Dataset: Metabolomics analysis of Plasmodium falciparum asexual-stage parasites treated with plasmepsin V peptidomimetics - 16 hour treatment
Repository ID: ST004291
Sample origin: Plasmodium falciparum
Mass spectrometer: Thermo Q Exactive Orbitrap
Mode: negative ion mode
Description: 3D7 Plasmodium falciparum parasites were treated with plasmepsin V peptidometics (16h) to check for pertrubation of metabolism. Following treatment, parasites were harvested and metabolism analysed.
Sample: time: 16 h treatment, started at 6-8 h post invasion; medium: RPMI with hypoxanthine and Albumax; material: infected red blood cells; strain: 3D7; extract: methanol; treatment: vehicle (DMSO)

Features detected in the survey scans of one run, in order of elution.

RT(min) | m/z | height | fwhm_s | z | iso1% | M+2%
8.64 | 789.406 | 1.6e5 | 26 | - | - | -
8.64 | 833.746 | 1.1e5 | 13 | - | - | -
8.64 | 560.318 | 7.9e4 | 6 | - | - | -
8.64 | 115.076 | 7.0e4 | 10 | - | - | -
8.65 | 919.700 | 5.6e4 | 14 | - | - | -
8.67 | 188.962 | 7.3e4 | 8 | - | - | -
8.67 | 803.071 | 5.6e4 | 9 | - | - | -
8.68 | 101.989 | 1.4e5 | 129 | - | - | -
8.68 | 188.911 | 1.0e5 | 10 | - | - | -
8.68 | 772.247 | 9.4e4 | 5 | - | - | -
8.68 | 122.952 | 7.1e4 | 7 | - | - | -
8.68 | 842.763 | 5.9e4 | 7 | - | - | -
8.68 | 164.964 | 5.3e4 | 16 | - | - | -
8.70 | 312.011 | 1.2e5 | 78 | - | - | -
8.70 | 707.771 | 1.2e5 | 9 | - | - | -
8.70 | 730.783 | 1.1e5 | 7 | - | - | -
8.70 | 738.113 | 6.4e4 | 9 | - | - | -
8.70 | 719.098 | 5.8e4 | 6 | - | - | -
8.72 | 897.709 | 2.1e5 | 115 | - | - | -
8.72 | 780.761 | 1.0e5 | 18 | - | - | -
8.72 | 105.936 | 9.5e4 | 43 | - | - | -
8.72 | 141.982 | 6.4e4 | 20 | - | - | -
8.73 | 838.061 | 1.2e5 | 23 | - | - | -
8.73 | 666.282 | 1.1e5 | 10 | - | - | -
8.73 | 188.972 | 9.6e4 | 10 | - | - | -
8.75 | 760.755 | 1.3e5 | 65 | - | - | -
8.75 | 845.231 | 8.4e4 | 12 | - | - | -
8.75 | 746.755 | 7.0e4 | 7 | - | - | -
8.75 | 117.929 | 5.9e4 | 9 | - | - | -
8.76 | 739.263 | 1.0e5 | 4 | 2 | 63 | -
8.76 | 652.790 | 7.8e4 | 7 | - | - | -
8.76 | 298.190 | 5.6e4 | 9 | - | - | -
8.78 | 167.058 | 6.8e4 | 7 | - | - | -
8.80 | 767.418 | 1.5e5 | 39 | - | - | -
8.80 | 895.371 | 1.1e5 | 8 | - | - | -
8.80 | 866.717 | 1.1e5 | 5 | - | - | -
8.80 | 747.789 | 9.4e4 | 11 | - | - | -
8.80 | 1003.672 | 8.3e4 | 27 | - | - | -
8.80 | 652.818 | 6.6e4 | 10 | - | - | -
8.80 | 931.193 | 4.9e4 | 21 | - | - | -
8.81 | 791.743 | 3.2e5 | 111 | - | - | -
8.81 | 979.346 | 9.2e4 | 5 | - | - | -
8.81 | 100.978 | 7.1e4 | 9 | - | - | -
8.81 | 524.869 | 5.4e4 | 7 | - | - | -
8.81 | 1015.675 | 4.9e4 | 11 | - | - | -
8.83 | 877.709 | 2.4e5 | 75 | - | - | -
8.83 | 613.801 | 1.6e5 | 113 | - | - | -
8.83 | 724.776 | 8.1e4 | 11 | - | - | -
8.83 | 633.796 | 4.8e4 | 10 | - | - | -
8.84 | 950.693 | 1.6e5 | 48 | - | - | -
8.84 | 188.968 | 9.1e4 | 5 | - | - | -
8.84 | 228.970 | 7.7e4 | 12 | - | - | -
8.84 | 325.904 | 6.0e4 | 10 | - | - | -
8.84 | 1037.154 | 5.4e4 | 10 | - | - | -
8.86 | 122.977 | 7.5e4 | 7 | - | - | -
8.86 | 878.213 | 5.8e4 | 13 | - | - | -
8.87 | 716.789 | 1.2e5 | 4 | - | - | -
8.87 | 116.934 | 8.7e4 | 7 | - | - | -
8.87 | 1116.631 | 5.4e4 | 9 | - | - | -
8.89 | 601.806 | 1.6e5 | 112 | - | - | -
8.89 | 873.382 | 9.9e4 | 36 | - | - | -
8.89 | 107.934 | 5.7e4 | 14 | - | - | -
8.89 | 403.089 | 5.0e4 | 10 | - | - | -
8.89 | 294.938 | 4.9e4 | 10 | - | - | -
8.91 | 648.120 | 8.7e4 | 6 | - | - | -
8.91 | 122.977 | 8.0e4 | 9 | - | - | -
8.91 | 1107.299 | 6.9e4 | 9 | - | - | -
8.92 | 130.051 | 9.4e4 | 14 | - | - | -
8.92 | 719.766 | 8.6e4 | 7 | - | - | -
8.94 | 110.976 | 8.1e4 | 10 | - | - | -
8.94 | 599.833 | 7.3e4 | 10 | - | - | -
8.94 | 420.878 | 5.9e4 | 14 | - | - | -
8.95 | 674.799 | 1.6e5 | 15 | - | - | -
8.95 | 825.229 | 7.8e4 | 6 | - | - | -
8.97 | 381.107 | 1.2e5 | 13 | - | - | -
8.97 | 116.935 | 1.1e5 | 41 | - | - | -
8.97 | 736.798 | 9.2e4 | 10 | - | - | -
8.97 | 1056.654 | 7.3e4 | 15 | - | - | -
8.97 | 100.997 | 5.6e4 | 10 | - | - | -
8.97 | 939.704 | 5.5e4 | 7 | - | - | -
8.97 | 124.002 | 4.9e4 | 10 | - | - | -
8.99 | 122.958 | 9.0e4 | 16 | - | - | -
8.99 | 100.979 | 8.4e4 | 8 | - | - | -
8.99 | 641.825 | 7.6e4 | 22 | - | - | -
8.99 | 661.453 | 7.4e4 | 7 | - | - | -
8.99 | 1116.641 | 5.4e4 | 18 | - | - | -
8.99 | 683.820 | 4.9e4 | 6 | - | - | -
8.99 | 717.447 | 4.9e4 | 11 | - | - | -
9.00 | 739.262 | 1.3e5 | 7 | - | - | -
9.02 | 738.113 | 7.2e4 | 21 | - | - | -
9.02 | 91.639 | 6.7e4 | 32 | - | - | -
9.02 | 932.694 | 6.7e4 | 6 | - | - | -
9.03 | 864.733 | 9.9e4 | 19 | - | - | -
9.03 | 886.729 | 8.5e4 | 16 | - | - | -
9.03 | 171.033 | 7.5e4 | 13 | - | - | -
9.03 | 100.993 | 6.0e4 | 6 | - | - | -
9.03 | 772.747 | 5.9e4 | 7 | - | - | -
9.03 | 948.728 | 5.8e4 | 7 | - | - | -
9.03 | 1085.308 | 5.2e4 | 9 | - | - | -
9.05 | 343.073 | 1.6e5 | 14 | 1 | 29 | -
9.05 | 122.977 | 8.0e4 | 11 | - | - | -
9.05 | 362.107 | 5.9e4 | 11 | - | - | -
9.05 | 188.916 | 5.7e4 | 11 | - | - | -
9.05 | 825.059 | 5.4e4 | 10 | - | - | -
9.07 | 705.799 | 7.7e4 | 9 | - | - | -
9.07 | 188.906 | 7.6e4 | 6 | - | - | -
9.07 | 747.790 | 7.5e4 | 8 | - | - | -
9.07 | 702.794 | 7.2e4 | 18 | - | - | -
9.07 | 122.951 | 7.0e4 | 7 | - | - | -
9.07 | 100.973 | 6.3e4 | 7 | - | - | -
9.07 | 836.754 | 5.8e4 | 13 | - | - | -
9.07 | 381.203 | 5.1e4 | 17 | - | - | -
9.07 | 580.814 | 5.0e4 | 9 | - | - | -
9.08 | 860.050 | 1.1e5 | 6 | - | - | -
9.08 | 686.281 | 8.1e4 | 33 | - | - | -
9.08 | 1001.333 | 7.7e4 | 15 | - | - | -
9.10 | 652.815 | 8.8e4 | 10 | - | - | -
9.10 | 228.908 | 7.9e4 | 14 | - | - | -
9.11 | 134.047 | 9.6e4 | 13 | - | - | -
9.11 | 694.808 | 9.5e4 | 25 | - | - | -
9.11 | 100.978 | 7.1e4 | 6 | - | - | -
9.11 | 188.962 | 7.0e4 | 11 | - | - | -
9.11 | 1049.990 | 6.7e4 | 10 | - | - | -
9.11 | 652.822 | 5.0e4 | 10 | - | - | -
9.13 | 666.282 | 9.9e4 | 14 | - | - | -
9.13 | 170.997 | 8.5e4 | 37 | - | - | -
9.13 | 1089.639 | 6.5e4 | 15 | - | - | -
9.14 | 515.851 | 8.3e4 | 8 | - | - | -
9.14 | 1037.657 | 6.6e4 | 11 | - | - | -
9.14 | 944.023 | 6.6e4 | 5 | - | - | -
9.16 | 610.825 | 1.1e5 | 10 | - | - | -
9.16 | 272.018 | 5.5e4 | 10 | - | - | -
9.16 | 356.001 | 5.1e4 | 9 | - | - | -
9.18 | 181.051 | 9.5e4 | 11 | - | - | -
9.18 | 754.420 | 6.5e4 | 11 | - | - | -
9.19 | 931.194 | 6.0e4 | 10 | - | - | -
9.21 | 643.798 | 1.1e5 | 17 | - | - | -
9.21 | 758.779 | 9.8e4 | 12 | - | - | -
9.22 | 719.264 | 9.9e4 | 13 | - | - | -
9.22 | 732.429 | 7.5e4 | 9 | - | - | -
9.22 | 100.979 | 7.4e4 | 6 | - | - | -
9.22 | 822.754 | 7.0e4 | 24 | - | - | -
9.22 | 739.763 | 6.2e4 | 13 | - | - | -
9.22 | 557.843 | 5.6e4 | 7 | - | - | -
9.24 | 931.695 | 1.0e5 | 25 | - | - | -
9.24 | 580.314 | 9.1e4 | 11 | - | - | -
9.24 | 898.211 | 6.1e4 | 8 | - | - | -
9.24 | 746.756 | 5.8e4 | 22 | - | - | -
9.24 | 789.787 | 5.4e4 | 7 | - | - | -
9.26 | 301.141 | 1.4e5 | 16 | - | - | -
9.26 | 122.958 | 7.8e4 | 15 | - | - | -
9.26 | 173.093 | 6.4e4 | 6 | - | - | -
9.26 | 130.087 | 5.7e4 | 6 | - | - | -
9.26 | 853.755 | 5.5e4 | 12 | - | - | -
9.26 | 928.720 | 5.3e4 | 9 | - | - | -
9.26 | 686.781 | 5.3e4 | 9 | - | - | -
9.27 | 221.155 | 5.1e4 | 6 | - | - | -
9.27 | 122.983 | 5.1e4 | 7 | - | - | -
9.30 | 569.166 | 5.5e4 | 10 | - | - | -
9.30 | 129.092 | 5.0e4 | 9 | - | - | -
9.32 | 855.729 | 8.9e4 | 7 | - | - | -
9.32 | 895.369 | 8.6e4 | 18 | - | - | -
9.32 | 811.764 | 8.6e4 | 12 | - | - | -
9.32 | 679.505 | 8.3e4 | 17 | - | - | -
9.34 | 256.236 | 9.5e4 | 14 | - | - | -
9.34 | 122.977 | 6.7e4 | 9 | - | - | -
9.34 | 91.639 | 5.9e4 | 11 | - | - | -
9.34 | 100.992 | 5.7e4 | 8 | - | - | -
9.34 | 371.219 | 5.3e4 | 8 | - | - | -
9.34 | 124.002 | 5.0e4 | 8 | - | - | -
9.35 | 686.281 | 7.7e4 | 8 | - | - | -
9.35 | 939.707 | 6.4e4 | 12 | - | - | -
9.35 | 188.916 | 5.2e4 | 9 | - | - | -
9.35 | 164.964 | 5.1e4 | 15 | - | - | -
9.37 | 250.037 | 1.4e5 | 136 | - | - | -
9.37 | 167.058 | 8.5e4 | 33 | - | - | -
9.37 | 188.968 | 7.7e4 | 4 | - | - | -
9.37 | 100.996 | 6.5e4 | 5 | - | - | -
9.37 | 122.983 | 6.1e4 | 3 | - | - | -
9.37 | 143.035 | 5.3e4 | 28 | - | - | -
9.37 | 228.970 | 5.2e4 | 15 | - | - | -
9.38 | 303.909 | 9.1e4 | 8 | - | - | -
9.38 | 188.907 | 7.6e4 | 4 | - | - | -
9.38 | 864.729 | 7.3e4 | 22 | - | - | -
9.38 | 599.834 | 5.1e4 | 3 | - | - | -
9.40 | 289.141 | 1.1e5 | 13 | - | - | -
9.40 | 758.774 | 7.9e4 | 8 | - | - | -
9.40 | 666.781 | 6.4e4 | 11 | - | - | -
9.40 | 157.051 | 5.2e4 | 12 | - | - | -
9.40 | 328.879 | 5.1e4 | 9 | - | - | -
9.41 | 290.029 | 9.4e4 | 39 | - | - | -
9.41 | 267.066 | 8.2e4 | 14 | - | - | -
9.43 | 979.345 | 6.4e4 | 16 | - | - | -
9.43 | 100.979 | 5.8e4 | 7 | - | - | -
9.43 | 912.775 | 4.9e4 | 10 | - | - | -
9.45 | 160.062 | 7.4e4 | 5 | - | - | -
9.45 | 122.958 | 5.9e4 | 10 | - | - | -
9.45 | 122.953 | 5.5e4 | 7 | - | - | -
9.45 | 100.998 | 5.4e4 | 4 | - | - | -
9.48 | 753.831 | 1.0e5 | 4 | - | - | -
9.49 | 222.915 | 6.3e4 | 10 | - | - | -
9.49 | 773.829 | 5.9e4 | 10 | - | - | -
9.51 | 125.900 | 1.1e5 | 78 | - | - | -
9.51 | 122.978 | 7.0e4 | 8 | - | - | -
9.54 | 806.813 | 7.5e4 | 13 | - | - | -
9.54 | 193.123 | 5.7e4 | 11 | - | - | -
9.56 | 526.832 | 1.3e5 | 13 | - | - | -
9.57 | 435.935 | 1.2e5 | 17 | - | - | -
9.57 | 227.167 | 4.9e4 | 66 | - | - | -
9.59 | 377.136 | 1.5e5 | 15 | - | - | -
9.59 | 742.840 | 9.2e4 | 7 | - | - | -
9.59 | 886.728 | 9.1e4 | 7 | - | - | -
9.62 | 217.083 | 9.6e4 | 10 | - | - | -
9.62 | 700.848 | 7.1e4 | 8 | - | - | -
9.62 | 188.911 | 6.5e4 | 26 | - | - | -
9.62 | 456.433 | 5.3e4 | 7 | 2 | 44 | -
9.64 | 678.867 | 7.5e4 | 6 | - | - | -
9.64 | 188.972 | 6.3e4 | 4 | - | - | -
9.64 | 122.984 | 5.4e4 | 9 | - | - | -
9.64 | 100.993 | 5.1e4 | 13 | - | - | -
9.65 | 156.943 | 1.0e5 | 33 | - | - | -
9.65 | 521.957 | 6.7e4 | 12 | - | - | -
9.67 | 237.044 | 7.7e4 | 7 | - | - | -
9.67 | 188.968 | 7.5e4 | 8 | - | - | -
9.67 | 100.998 | 6.5e4 | 9 | - | - | -
9.67 | 100.979 | 6.1e4 | 9 | - | - | -
9.67 | 415.994 | 5.7e4 | 12 | - | - | -
9.67 | 569.266 | 5.4e4 | 16 | - | - | -
9.67 | 100.972 | 5.3e4 | 8 | - | - | -
9.68 | 204.064 | 2.5e5 | 15 | - | - | -
9.68 | 488.917 | 2.1e5 | 18 | - | - | -
9.68 | 455.931 | 1.9e5 | 21 | - | - | -
9.68 | 535.290 | 7.2e4 | 14 | - | - | -
9.68 | 587.930 | 7.0e4 | 9 | - | - | -
9.68 | 122.952 | 5.4e4 | 9 | - | - | -
9.68 | 251.071 | 5.1e4 | 10 | - | - | -
9.70 | 248.054 | 2.1e5 | 16 | - | - | -
9.70 | 206.047 | 1.8e5 | 114 | - | - | -
9.70 | 310.028 | 6.6e4 | 12 | - | - | -
9.70 | 188.916 | 6.1e4 | 10 | - | - | -
9.70 | 788.897 | 4.9e4 | 14 | - | - | -
9.72 | 652.789 | 1.3e5 | 20 | - | - | -
9.72 | 481.965 | 7.5e4 | 8 | - | - | -
9.72 | 150.056 | 6.7e4 | 12 | - | - | -
9.72 | 489.419 | 5.5e4 | 15 | - | - | -
9.73 | 682.932 | 9.3e4 | 17 | - | - | -
9.73 | 147.045 | 9.3e4 | 11 | - | - | -
9.73 | 90.028 | 7.1e4 | 12 | - | - | -
9.75 | 415.184 | 3.0e5 | 19 | 1 | 22 | -
9.75 | 478.435 | 6.7e4 | 5 | - | - | -
9.75 | 405.403 | 6.5e4 | 7 | - | - | -
9.75 | 693.898 | 4.9e4 | 10 | - | - | -
9.76 | 404.901 | 2.9e5 | 9 | - | - | -
9.76 | 490.869 | 1.2e5 | 11 | - | - | -
9.76 | 686.837 | 7.4e4 | 19 | - | - | -
9.78 | 633.177 | 1.3e5 | 64 | - | - | -
9.78 | 737.869 | 6.5e4 | 7 | - | - | -
9.78 | 426.896 | 5.9e4 | 13 | - | - | -
9.78 | 320.932 | 5.4e4 | 7 | - | - | -
9.78 | 898.765 | 5.2e4 | 7 | - | - | -
9.79 | 278.941 | 2.9e5 | 18 | - | - | -
9.79 | 437.887 | 2.4e5 | 12 | - | - | -
9.79 | 514.898 | 1.1e5 | 11 | - | - | -
9.79 | 299.439 | 5.9e4 | 9 | - | - | -
9.79 | 654.156 | 5.6e4 | 14 | - | - | -
9.79 | 135.049 | 5.1e4 | 5 | - | - | -
9.81 | 457.883 | 7.6e4 | 3 | - | - | -
9.81 | 332.424 | 6.5e4 | 15 | - | - | -
9.81 | 137.036 | 6.3e4 | 5 | - | - | -
9.82 | 580.871 | 1.9e5 | 18 | - | - | -
9.82 | 256.236 | 8.0e4 | 9 | - | - | -
9.82 | 135.045 | 7.9e4 | 11 | - | - | -
9.82 | 569.165 | 5.7e4 | 21 | - | - | -
9.82 | 171.066 | 5.3e4 | 11 | - | - | -
9.84 | 587.369 | 2.0e5 | 10 | 1 | 32 | -
9.84 | 421.924 | 1.9e5 | 9 | 2 | 37 | -
9.84 | 223.964 | 5.9e4 | 15 | - | - | -
9.84 | 352.421 | 5.6e4 | 12 | - | - | -
9.86 | 377.008 | 2.8e5 | 9 | - | - | -
9.86 | 240.996 | 2.6e5 | 13 | - | - | -
9.86 | 335.956 | 2.5e5 | 13 | - | - | -
9.86 | 134.023 | 2.2e5 | 15 | - | - | -
9.86 | 396.115 | 1.7e5 | 12 | - | - | -
9.86 | 418.097 | 1.4e5 | 11 | - | - | -
9.86 | 405.961 | 1.4e5 | 8 | - | - | -
9.86 | 282.974 | 1.2e5 | 13 | - | - | -
9.86 | 482.972 | 1.1e5 | 11 | - | - | -
9.86 | 548.944 | 1.1e5 | 7 | - | - | -
9.86 | 527.888 | 9.9e4 | 9 | - | - | -
9.86 | 92.025 | 9.3e4 | 10 | - | - | -
9.86 | 604.947 | 7.4e4 | 7 | - | - | -
9.86 | 319.993 | 7.4e4 | 7 | - | - | -
9.86 | 430.943 | 7.4e4 | 14 | - | - | -
9.86 | 157.027 | 7.0e4 | 7 | - | - | -
9.86 | 279.442 | 6.5e4 | 5 | - | - | -
9.86 | 545.934 | 6.4e4 | 7 | - | - | -
9.86 | 215.016 | 6.0e4 | 7 | - | - | -
9.86 | 713.007 | 5.6e4 | 7 | - | - | -
9.87 | 442.980 | 2.7e5 | 9 | - | - | -
9.87 | 280.988 | 2.2e5 | 13 | - | - | -
9.87 | 175.024 | 1.8e5 | 10 | - | - | -
9.87 | 472.954 | 1.8e5 | 19 | - | - | -
9.87 | 237.051 | 1.5e5 | 19 | - | - | -
9.87 | 346.960 | 1.5e5 | 12 | - | - | -
9.87 | 441.920 | 1.3e5 | 11 | - | - | -
9.87 | 158.010 | 1.2e5 | 11 | - | - | -
9.87 | 452.924 | 1.0e5 | 10 | - | - | -
9.87 | 458.943 | 9.2e4 | 7 | - | - | -
9.87 | 463.916 | 6.6e4 | 5 | - | - | -
9.89 | 342.963 | 2.6e5 | 14 | - | - | -
9.89 | 388.938 | 1.7e5 | 12 | - | - | -
9.89 | 372.975 | 1.7e5 | 7 | - | - | -
9.89 | 404.009 | 1.6e5 | 12 | 2 | 40 | -
9.89 | 352.979 | 1.1e5 | 10 | - | - | -
9.89 | 494.904 | 1.1e5 | 8 | - | - | -
9.89 | 575.115 | 9.4e4 | 7 | - | - | -
9.89 | 424.005 | 9.3e4 | 11 | - | - | -
9.89 | 369.945 | 8.8e4 | 7 | - | - | -
9.89 | 597.097 | 8.5e4 | 7 | - | - | -
9.89 | 386.953 | 7.7e4 | 12 | - | - | -
9.89 | 425.958 | 7.2e4 | 7 | - | - | -
9.89 | 369.444 | 6.9e4 | 7 | - | - | -
9.90 | 545.040 | 2.1e5 | 17 | - | - | -
9.90 | 479.069 | 1.8e5 | 15 | - | - | -
9.90 | 135.021 | 1.6e5 | 13 | - | - | -
9.90 | 456.991 | 1.4e5 | 13 | - | - | -
9.90 | 553.132 | 1.2e5 | 7 | - | - | -
9.90 | 439.968 | 1.2e5 | 14 | - | - | -
9.90 | 498.982 | 1.0e5 | 7 | - | - | -
9.90 | 509.973 | 8.9e4 | 11 | - | - | -
9.90 | 607.041 | 6.8e4 | 13 | - | - | -
9.90 | 373.914 | 6.0e4 | 7 | - | - | -
9.90 | 135.010 | 4.9e4 | 8 | - | - | -
9.92 | 419.972 | 2.3e5 | 18 | - | - | -
9.92 | 629.024 | 1.6e5 | 11 | - | - | -
9.92 | 562.955 | 8.3e4 | 9 | - | - | -
9.92 | 227.202 | 7.9e4 | 9 | - | - | -
9.92 | 478.939 | 6.6e4 | 9 | - | - | -
9.93 | 373.130 | 2.7e5 | 13 | 1 | 14 | -
9.93 | 523.058 | 2.3e5 | 12 | - | - | -
9.93 | 254.067 | 9.7e4 | 15 | - | - | -
9.93 | 199.171 | 7.8e4 | 7 | - | - | -
9.95 | 492.951 | 1.6e5 | 20 | - | - | -
9.95 | 461.963 | 1.0e5 | 8 | - | - | -
9.95 | 734.989 | 8.8e4 | 5 | - | - | -
9.95 | 135.052 | 8.3e4 | 5 | - | - | -
9.95 | 651.006 | 8.0e4 | 11 | - | - | -
9.95 | 699.158 | 6.5e4 | 8 | - | - | -
9.96 | 366.990 | 1.3e5 | 6 | - | - | -
9.96 | 525.936 | 1.0e5 | 20 | - | - | -
9.96 | 93.973 | 9.1e4 | 8 | - | - | -
9.96 | 497.030 | 8.2e4 | 8 | - | - | -
9.98 | 550.012 | 1.2e5 | 5 | - | - | -
9.98 | 219.078 | 8.2e4 | 7 | - | - | -
9.98 | 602.995 | 7.4e4 | 8 | - | - | -
9.98 | 96.970 | 6.7e4 | 7 | - | - | -
10.00 | 655.195 | 8.2e4 | 8 | - | - | -
10.04 | 824.727 | 1.9e5 | 13 | - | - | -
10.04 | 156.943 | 8.5e4 | 9 | - | - | -
10.06 | 546.824 | 2.1e5 | 14 | - | - | -
10.06 | 788.898 | 9.7e4 | 18 | - | - | -
10.06 | 523.985 | 9.1e4 | 8 | - | - | -
10.06 | 450.024 | 7.6e4 | 7 | - | - | -
10.07 | 247.093 | 1.6e5 | 14 | - | - | -
10.07 | 687.121 | 8.4e4 | 6 | - | - | -
10.07 | 409.028 | 7.3e4 | 7 | - | - | -
10.09 | 565.976 | 2.0e5 | 15 | - | - | -
10.09 | 488.917 | 2.0e5 | 15 | - | - | -
10.09 | 793.082 | 1.2e5 | 8 | - | - | -
10.09 | 652.791 | 8.4e4 | 10 | - | - | -
10.09 | 738.010 | 7.7e4 | 4 | - | - | -
10.09 | 908.711 | 6.8e4 | 10 | - | - | -
10.10 | 510.993 | 2.7e5 | 21 | - | - | -
10.10 | 237.138 | 2.4e5 | 18 | - | - | -
10.10 | 455.932 | 2.1e5 | 12 | - | - | -
10.10 | 766.915 | 1.3e5 | 12 | - | - | -
10.10 | 696.018 | 1.2e5 | 15 | - | - | -
10.10 | 489.303 | 1.0e5 | 18 | - | - | -
10.10 | 512.993 | 9.8e4 | 9 | - | - | -
10.10 | 790.992 | 8.3e4 | 6 | - | - | -
10.10 | 773.077 | 7.3e4 | 11 | - | - | -
10.10 | 744.932 | 7.2e4 | 7 | - | - | -
10.12 | 618.959 | 8.8e4 | 7 | - | - | -
10.12 | 569.265 | 8.7e4 | 9 | - | - | -
10.12 | 707.009 | 8.5e4 | 13 | - | - | -
10.12 | 167.058 | 8.0e4 | 21 | - | - | -
10.12 | 119.050 | 7.9e4 | 5 | - | - | -
10.12 | 607.967 | 7.0e4 | 5 | - | - | -
10.13 | 93.973 | 9.8e4 | 6 | - | - | -
10.13 | 204.088 | 9.7e4 | 16 | - | - | -
10.13 | 236.996 | 8.4e4 | 10 | - | - | -
10.13 | 629.951 | 7.0e4 | 8 | - | - | -
10.15 | 713.475 | 8.1e4 | 17 | - | - | -
10.17 | 682.933 | 1.6e5 | 20 | - | - | -
10.17 | 255.982 | 1.3e5 | 12 | - | - | -
10.17 | 105.936 | 7.3e4 | 16 | - | - | -
10.18 | 190.010 | 2.3e5 | 12 | - | - | -
10.18 | 815.067 | 2.0e5 | 20 | 1 | 19 | -
10.18 | 685.026 | 1.1e5 | 18 | - | - | -
10.18 | 438.237 | 1.0e5 | 12 | - | - | -
